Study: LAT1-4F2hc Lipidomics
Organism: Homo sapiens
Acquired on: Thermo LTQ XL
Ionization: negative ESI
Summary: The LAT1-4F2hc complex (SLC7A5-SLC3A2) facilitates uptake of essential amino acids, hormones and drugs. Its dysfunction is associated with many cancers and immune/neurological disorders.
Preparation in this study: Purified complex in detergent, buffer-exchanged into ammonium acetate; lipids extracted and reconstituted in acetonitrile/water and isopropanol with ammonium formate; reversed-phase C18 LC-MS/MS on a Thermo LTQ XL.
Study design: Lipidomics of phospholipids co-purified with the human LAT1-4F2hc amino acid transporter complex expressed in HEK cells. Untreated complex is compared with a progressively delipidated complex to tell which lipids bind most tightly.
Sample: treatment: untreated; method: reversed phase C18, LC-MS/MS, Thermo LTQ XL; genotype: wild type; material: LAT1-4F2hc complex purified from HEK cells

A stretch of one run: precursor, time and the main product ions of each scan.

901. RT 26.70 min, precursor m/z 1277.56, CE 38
m/z           intensità (%)
---------------------------
409.13        26
844.41        26
1093.71       29
1137.49       38
1140.26       31
1158.21       33
1160.03       65
1160.99       51
1161.83       27
1170.11       34
1216.74       100
1219.41       49
1240.22       34

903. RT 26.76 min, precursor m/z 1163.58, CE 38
m/z           intensità (%)
---------------------------
803.48        5
821.46        24
822.49        6
839.48        17
840.57        4
983.50        100
984.63        27
1001.51       62
1002.51       18

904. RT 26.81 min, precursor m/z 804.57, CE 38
m/z           intensità (%)
---------------------------
281.39        3
736.33        3
744.48        100
745.57        2

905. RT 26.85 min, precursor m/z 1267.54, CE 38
m/z           intensità (%)
---------------------------
746.82        46
891.35        45
1093.87       50
1109.88       39
1130.93       94
1146.48       39
1148.32       64
1151.21       100
1164.19       37
1198.57       61
1205.39       46
1209.13       56
1232.15       88

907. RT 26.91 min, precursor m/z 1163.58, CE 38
m/z           intensità (%)
---------------------------
803.48        4
821.45        25
822.47        7
839.50        17
840.49        5
909.57        2
983.51        100
984.60        29
1001.50       63
1002.52       19

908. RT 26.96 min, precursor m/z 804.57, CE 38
m/z           intensità (%)
---------------------------
281.31        3
736.39        3
744.47        100

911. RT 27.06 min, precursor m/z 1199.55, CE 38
m/z           intensità (%)
---------------------------
1163.54       100

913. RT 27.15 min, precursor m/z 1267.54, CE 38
m/z           intensità (%)
---------------------------
625.10        44
675.36        39
1093.82       92
1130.76       98
1140.77       48
1172.39       48
1199.26       77
1208.70       72
1210.16       43
1216.47       41
1223.10       58
1231.43       100
1247.17       67
1248.39       43

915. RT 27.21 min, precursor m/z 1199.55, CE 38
m/z           intensità (%)
---------------------------
1163.55       100

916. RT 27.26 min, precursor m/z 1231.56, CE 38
m/z           intensità (%)
---------------------------
1163.53       66
1185.51       100

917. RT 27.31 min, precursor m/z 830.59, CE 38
m/z           intensità (%)
---------------------------
281.29        3
694.80        2
736.49        13
762.44        4
770.51        100

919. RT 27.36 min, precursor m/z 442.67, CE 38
m/z           intensità (%)
---------------------------
208.84        5
210.87        8
212.76        3
240.97        2
266.84        5
268.84        31
270.85        18
307.85        2
308.87        9
324.72        6
326.77        82
328.78        100
376.86        4
381.04        3
384.63        3
386.65        6
400.66        2
409.30        3
424.25        2

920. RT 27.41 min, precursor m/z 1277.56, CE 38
m/z           intensità (%)
---------------------------
995.62        61
1100.84       61
1115.16       100
1148.59       73
1160.58       71
1208.92       77
1216.47       100

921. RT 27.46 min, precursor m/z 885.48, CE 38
m/z           intensità (%)
---------------------------
281.30        7
349.47        5
442.39        5
579.28        11
608.82        5
742.17        5
748.70        15
749.73        7
758.66        9
759.57        11
766.73        5
816.48        39
817.72        18
825.08        13
826.75        11
839.42        100
841.44        5
846.38        4
849.62        8
865.18        8
867.51        8
868.73        6

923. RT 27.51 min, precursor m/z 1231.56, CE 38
m/z           intensità (%)
---------------------------
1162.14       2
1163.60       74
1173.47       3
1185.08       24
1185.69       100

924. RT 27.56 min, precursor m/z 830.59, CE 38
m/z           intensità (%)
---------------------------
281.30        3
694.56        2
704.48        2
734.30        4
736.39        17
761.53        2
762.45        5
770.49        100
771.51        2

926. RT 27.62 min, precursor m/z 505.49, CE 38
m/z           intensità (%)
---------------------------
281.07        18
300.72        9
337.44        7
365.36        7
367.23        9
368.91        20
378.95        15
379.94        7
417.76        11
436.36        15
437.17        63
437.89        11
445.02        13
459.23        13
459.98        9
461.26        55
461.96        36
464.73        7
476.09        7
485.19        11
487.62        100
488.51        15

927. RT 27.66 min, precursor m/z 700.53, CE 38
m/z           intensità (%)
---------------------------
253.30        18
281.27        100
282.33        4
418.43        6
436.33        24
464.58        3
564.64        7
574.59        2
632.80        5
664.60        3

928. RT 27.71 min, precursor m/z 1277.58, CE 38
m/z           intensità (%)
---------------------------
929.22        15
1082.87       17
1173.54       14
1208.68       72
1216.68       100
1218.38       33
1219.50       38
1220.21       25
1260.10       19

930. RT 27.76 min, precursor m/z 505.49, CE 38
m/z           intensità (%)
---------------------------
253.34        18
255.21        14
322.59        14
349.51        11
369.22        25
378.62        16
415.13        17
419.28        20
436.85        22
437.50        33
445.15        19
446.95        37
459.54        22
461.35        31
469.26        17
483.62        51
485.09        23
486.31        13
487.56        100
488.61        22
489.48        18
491.32        14

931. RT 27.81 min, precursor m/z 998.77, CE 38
m/z           intensità (%)
---------------------------
938.64        100
939.61        3

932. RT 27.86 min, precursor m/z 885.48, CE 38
m/z           intensità (%)
---------------------------
281.46        11
298.85        7
703.86        13
748.88        14
757.23        7
758.23        15
758.85        28
800.78        13
804.83        7
816.60        44
817.32        9
824.57        16
826.12        17
827.31        12
839.40        100
840.77        8
845.20        11
846.36        9
848.55        10
849.43        16
865.02        6
867.32        7

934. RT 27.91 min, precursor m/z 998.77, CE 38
m/z           intensità (%)
---------------------------
938.64        100

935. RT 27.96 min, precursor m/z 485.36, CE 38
m/z           intensità (%)
---------------------------
211.11        11
212.12        37
280.80        12
287.20        7
288.33        10
289.10        16
348.73        100
356.82        19
358.80        20
363.09        7
364.47        10
365.32        9
369.05        18
387.17        31
391.17        9
407.20        13
409.20        63
410.30        15
416.65        65
456.99        7
465.17        7
485.21        74

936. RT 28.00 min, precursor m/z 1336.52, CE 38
m/z           intensità (%)
---------------------------
1082.56       21
1152.00       38
1209.98       30
1217.27       27
1217.96       68
1239.02       27
1267.79       100
1275.49       34
1276.48       27
1279.70       19
1290.06       27
1316.09       23

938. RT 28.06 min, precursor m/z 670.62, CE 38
m/z           intensità (%)
---------------------------
266.99        6
466.14        7
532.53        5
534.61        68
542.10        6
542.86        11
544.86        19
554.60        8
576.25        5
590.90        6
598.55        5
599.36        6
601.96        56
602.68        100
610.38        10
611.13        5
612.32        9
624.74        10
626.36        7
631.06        5
651.09        7
655.50        28

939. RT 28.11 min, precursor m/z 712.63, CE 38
m/z           intensità (%)
---------------------------
325.06        23
412.06        17
508.65        18
518.17        18
576.06        66
576.76        94
584.36        23
586.61        49
594.91        23
611.28        17
618.14        16
618.94        25
643.75        73
644.67        100
653.14        18
666.61        69
669.11        26
671.18        19
676.45        16
677.28        25
681.76        21
695.59        39

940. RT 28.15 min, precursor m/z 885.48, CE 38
m/z           intensità (%)
---------------------------
281.42        5
538.62        5
737.49        6
748.56        26
758.84        15
759.55        17
801.04        5
816.73        60
817.62        13
824.77        7
825.71        16
826.58        11
827.48        15
833.20        5
838.90        13
839.51        100
841.68        5
845.10        4
846.34        5
855.67        6
864.91        9
866.61        5

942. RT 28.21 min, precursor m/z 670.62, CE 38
m/z           intensità (%)
---------------------------
253.37        4
433.45        6
466.86        7
534.17        15
534.82        59
542.76        9
544.18        14
544.99        12
549.08        6
554.69        5
558.54        14
601.81        31
602.68        100
612.58        10
616.66        5
624.03        12
626.82        9
632.63        7
634.35        6
650.02        6
653.76        7
660.44        6

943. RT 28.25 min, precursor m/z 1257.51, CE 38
m/z           intensità (%)
---------------------------
1163.51       11
1199.40       9
1221.48       100

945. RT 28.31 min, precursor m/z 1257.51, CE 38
m/z           intensità (%)
---------------------------
1163.60       8
1185.52       2
1199.38       12
1221.48       100

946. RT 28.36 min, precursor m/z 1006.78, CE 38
m/z           intensità (%)
---------------------------
281.24        100
282.46        16
417.31        24
460.60        6
724.58        17
725.79        20
742.60        85
743.60        31
802.37        7
810.04        6
812.52        12
825.60        19
870.37        12
879.56        10
888.49        9
890.17        11
912.39        12
937.28        23
938.28        48
948.57        7
956.42        8
987.24        14

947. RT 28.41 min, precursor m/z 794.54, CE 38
m/z           intensità (%)
---------------------------
558.67        4
560.59        14
562.65        9
658.58        2
676.02        4
676.62        3
678.46        11
725.94        3
726.66        12
736.23        3
742.62        6
744.57        100
748.39        5
749.05        3

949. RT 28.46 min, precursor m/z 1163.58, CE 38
m/z           intensità (%)
---------------------------
803.47        4
821.47        23
822.42        6
839.48        17
840.57        4
983.51        100
984.53        29
1001.50       59
1002.53       18
1095.43       3

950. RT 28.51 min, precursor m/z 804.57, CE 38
m/z           intensità (%)
---------------------------
281.36        2
736.37        4
744.50        100

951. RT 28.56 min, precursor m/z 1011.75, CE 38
m/z           intensità (%)
---------------------------
281.42        67
282.38        30
283.36        15
391.24        52
417.20        100
418.24        10
729.58        47
730.80        11
746.95        17
747.66        38
748.52        14
755.42        22
773.53        21
894.38        12
943.72        10
951.69        31
952.66        26
953.82        15
965.13        74
992.85        16
993.61        12
994.53        10

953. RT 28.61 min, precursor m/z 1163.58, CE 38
m/z           intensità (%)
---------------------------
803.40        5
821.46        26
822.52        7
839.48        20
840.46        6
983.51        100
984.52        32
1001.53       70
1002.57       18
1095.68       3

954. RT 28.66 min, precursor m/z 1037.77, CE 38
m/z           intensità (%)
---------------------------
417.24        100
418.37        9
435.25        7
491.24        5
755.41        36
756.50        12
773.54        69
774.55        29
859.02        5
900.53        7
919.60        4
920.53        9
921.47        10
922.43        8
967.95        9
968.95        9
970.10        10
980.68        23
998.93        5
1001.56       73
1002.48       30
1015.86       5

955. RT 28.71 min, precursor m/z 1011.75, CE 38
m/z           intensità (%)
---------------------------
281.23        72
282.27        29
283.36        17
391.26        42
417.25        90
729.56        56
747.57        100
748.59        33
755.56        25
773.56        16
775.65        17
885.40        18
893.87        17
942.44        21
943.28        21
952.56        20
953.30        16
954.67        29
964.70        38
965.46        44
968.55        18
993.06        21

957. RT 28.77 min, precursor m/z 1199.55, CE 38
m/z           intensità (%)
---------------------------
1163.56       100

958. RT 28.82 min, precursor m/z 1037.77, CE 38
m/z           intensità (%)
---------------------------
307.39        9
309.49        7
417.28        100
418.35        16
491.34        7
755.44        52
756.37        14
773.55        80
774.60        24
802.50        5
861.79        7
900.43        6
920.87        12
921.88        8
922.63        6
969.65        9
970.32        7
978.59        9
980.43        17
999.45        13
1001.46       83
1002.56       55

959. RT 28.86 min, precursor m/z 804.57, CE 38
m/z           intensità (%)
---------------------------
736.33        3
744.49        100

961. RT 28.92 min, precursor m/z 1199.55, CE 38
m/z           intensità (%)
---------------------------
1163.53       100

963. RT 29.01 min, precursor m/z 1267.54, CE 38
m/z           intensità (%)
---------------------------
509.75        45
764.79        48
1130.77       74
1147.78       46
1149.10       100
1150.90       73
1199.42       52
1223.95       59
1231.33       65
1249.12       58

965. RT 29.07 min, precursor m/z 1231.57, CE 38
m/z           intensità (%)
---------------------------
1163.58       65
1185.51       100

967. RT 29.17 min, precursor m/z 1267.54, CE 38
m/z           intensità (%)
---------------------------
955.29        77
1090.95       52
1138.89       100
1198.71       56
1221.42       75
1248.65       57

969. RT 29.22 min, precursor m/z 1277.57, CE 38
m/z           intensità (%)
---------------------------
1040.75       68
1096.38       60
1099.53       54
1163.53       60
1167.81       56
1208.32       79
1209.22       77
1218.57       78
1227.19       100
1237.08       82
1257.41       91
1260.05       60

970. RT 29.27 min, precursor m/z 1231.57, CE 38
m/z           intensità (%)
---------------------------
1163.54       72
1185.48       100

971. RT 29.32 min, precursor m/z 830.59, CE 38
m/z           intensità (%)
---------------------------
281.22        3
734.45        4
736.40        15
762.40        6
769.88        4
770.52        100

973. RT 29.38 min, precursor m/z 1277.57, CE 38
m/z           intensità (%)
---------------------------
1161.25       60
1163.41       43
1165.43       48
1209.40       100

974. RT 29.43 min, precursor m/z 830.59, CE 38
m/z           intensità (%)
---------------------------
281.26        4
694.71        3
704.32        3
734.45        5
736.51        16
761.76        3
762.64        8
770.50        100
771.30        3

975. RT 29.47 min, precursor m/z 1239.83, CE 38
m/z           intensità (%)
---------------------------
363.19        20
364.16        3
381.28        17
591.36        100
592.36        17
647.62        6
648.79        2
727.39        32
728.52        4
1011.69       3
1123.59       2
1203.81       10

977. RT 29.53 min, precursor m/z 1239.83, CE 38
m/z           intensità (%)
---------------------------
363.17        22
381.30        12
382.21        2
591.40        100
592.48        18
647.52        6
648.52        2
727.39        31
728.49        4
1011.51       4
1171.37       3
1203.52       14

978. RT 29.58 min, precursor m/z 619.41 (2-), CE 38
m/z           intensità (%)
---------------------------
227.17        100
228.20        12
356.80        3
363.19        35
364.24        6
414.75        4
482.64        41
490.78        3
492.38        5
493.09        3
500.72        6
502.66        15
514.36        28
515.05        14
550.68        62
551.72        5
558.67        8
560.59        29
599.06        3
801.33        4
1011.51       50
1012.51       16

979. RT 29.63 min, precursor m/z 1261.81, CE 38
m/z           intensità (%)
---------------------------
363.20        2
539.25        5
749.43        100
1011.61       3
1033.34       3
1051.57       12
1201.45       2
1222.97       3
1223.62       20
1225.43       15

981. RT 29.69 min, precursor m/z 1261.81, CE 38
m/z           intensità (%)
---------------------------
363.08        2
539.26        3
749.41        100
783.47        3
823.29        2
1011.48       3
1033.66       3
1051.58       18
1201.45       3
1203.33       2
1223.45       38
1225.38       16

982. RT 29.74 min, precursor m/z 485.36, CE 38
m/z           intensità (%)
---------------------------
211.14        22
212.08        36
213.04        21
280.91        14
289.08        27
348.73        100
356.73        31
358.20        11
358.94        22
363.14        10
364.14        9
365.15        15
387.08        28
391.05        11
407.05        11
409.18        71
410.19        31
416.65        70
441.33        12
443.43        10
483.26        11
485.33        86

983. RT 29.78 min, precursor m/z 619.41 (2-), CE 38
m/z           intensità (%)
---------------------------
227.28        100
228.30        20
363.21        36
364.30        5
409.39        4
483.78        6
502.71        12
504.70        13
514.52        41
515.45        5
550.96        8
551.77        10
552.94        7
559.42        4
560.67        18
562.62        33
575.44        4
576.23        4
801.50        4
1011.54       56
1012.55       25
1013.65       5

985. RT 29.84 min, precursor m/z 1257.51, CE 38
m/z           intensità (%)
---------------------------
1163.61       15
1164.64       6
1165.49       7
1185.64       5
1199.38       5
1200.55       7
1201.63       9
1220.83       10
1221.48       61
1222.64       80
1223.62       100

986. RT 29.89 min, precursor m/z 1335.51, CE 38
m/z           intensità (%)
---------------------------
1090.93       39
1198.88       50
1245.45       28
1266.51       100
1298.69       46
